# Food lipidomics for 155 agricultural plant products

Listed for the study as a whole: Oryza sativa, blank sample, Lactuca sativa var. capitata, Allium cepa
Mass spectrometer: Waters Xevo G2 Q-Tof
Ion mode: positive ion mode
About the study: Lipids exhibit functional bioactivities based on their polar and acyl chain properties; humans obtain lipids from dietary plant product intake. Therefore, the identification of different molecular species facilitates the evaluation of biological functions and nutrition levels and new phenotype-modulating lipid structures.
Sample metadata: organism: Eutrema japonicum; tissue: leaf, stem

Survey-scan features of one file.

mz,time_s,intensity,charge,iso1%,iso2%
139.052,71,2.8e2,-,-,-
275.199,71,7.1e2,-,-,-
277.216,71,4.2e2,-,-,-
169.120,71,3.4e2,-,-,-
182.984,72,4.6e2,-,-,-
276.209,72,3.4e2,-,-,-
161.072,72,2.9e2,-,-,-
316.321,73,3.9e2,-,-,-
206.070,73,3.8e2,-,-,-
155.974,73,3.2e2,-,-,-
128.106,73,3.0e2,-,-,-
293.214,74,6.6e2,-,-,-
182.988,74,5.2e2,-,-,-
171.151,74,6.2e2,-,-,-
694.399,75,5.6e2,-,-,-
188.957,75,1.1e3,-,-,-
275.199,75,1.1e3,1,18,-
147.931,75,8.5e2,-,-,-
293.215,75,4.9e2,-,-,-
353.269,75,3.0e2,-,-,-
144.983,76,3.4e2,-,-,-
263.027,76,4.0e2,-,-,-
199.169,76,4.0e2,-,-,-
197.001,77,5.0e2,-,-,-
155.044,77,3.3e2,-,-,-
280.165,77,5.6e2,-,-,-
150.031,77,4.7e2,-,-,-
301.143,77,4.1e2,-,-,-
155.974,77,3.8e2,-,-,-
160.073,77,1.1e3,-,-,-
210.085,77,6.0e2,-,-,-
188.954,77,4.5e2,-,-,-
317.286,78,7.9e2,-,-,-
251.128,78,4.9e2,-,-,-
192.048,78,4.6e2,-,-,-
476.273,78,3.6e2,-,-,-
150.027,78,8.8e2,-,-,-
182.983,78,4.3e2,-,-,-
206.091,78,3.3e2,-,-,-
191.070,79,1.1e3,-,-,-
353.272,79,4.3e2,-,-,-
206.066,79,3.7e2,-,-,-
170.132,79,4.6e2,-,-,-
280.161,79,6.6e2,-,-,-
335.254,79,5.0e2,-,-,-
167.031,80,4.8e2,-,-,-
519.325,80,9.1e2,-,-,-
171.151,80,7.0e2,-,-,-
280.167,80,6.0e2,-,-,-
197.003,80,6.3e2,-,-,-
263.022,80,4.0e2,-,-,-
206.092,80,3.4e2,-,-,-
476.278,81,6.1e2,1,36,-
699.359,81,2.8e2,-,-,-
263.030,81,4.9e2,-,-,-
209.084,81,4.7e2,-,-,-
128.110,82,2.9e2,-,-,-
694.408,82,4.4e2,-,-,-
251.129,82,3.5e2,-,-,-
207.159,83,3.0e2,-,-,-
196.999,83,6.4e2,-,-,-
170.131,83,5.0e2,-,-,-
601.426,83,5.9e2,-,-,-
144.981,83,3.9e2,-,-,-
301.214,83,3.6e2,-,-,-
169.118,83,3.0e2,-,-,-
182.988,84,3.5e2,-,-,-
169.135,84,3.4e2,-,-,-
316.321,84,5.3e2,-,-,-
171.148,84,8.0e2,-,-,-
171.135,84,5.0e2,-,-,-
519.324,85,1.2e3,-,-,-
326.236,85,5.3e2,-,-,-
207.167,85,3.1e2,-,-,-
476.277,85,4.9e2,-,-,-
155.978,85,3.7e2,-,-,-
335.259,85,3.6e2,-,-,-
316.275,85,2.8e2,-,-,-
391.281,86,3.8e2,-,-,-
149.931,86,9.5e2,-,-,-
325.241,86,6.2e2,-,-,-
213.188,86,2.8e2,-,-,-
643.247,87,6.6e2,-,-,-
295.220,87,3.9e2,-,-,-
277.215,87,3.2e2,-,-,-
316.287,87,3.8e2,-,-,-
128.108,87,3.3e2,-,-,-
144.984,87,3.1e2,-,-,-
170.130,88,4.3e2,-,-,-
476.269,88,3.2e2,-,-,-
188.956,88,9.1e2,-,-,-
171.150,88,8.7e2,-,-,-
601.420,88,3.3e2,-,-,-
476.281,89,2.8e2,-,-,-
171.147,89,6.5e2,-,-,-
129.065,89,3.4e2,-,-,-
215.179,89,9.3e2,-,-,-
316.281,89,3.7e2,-,-,-
295.216,90,3.5e2,-,-,-
111.090,90,3.3e2,-,-,-
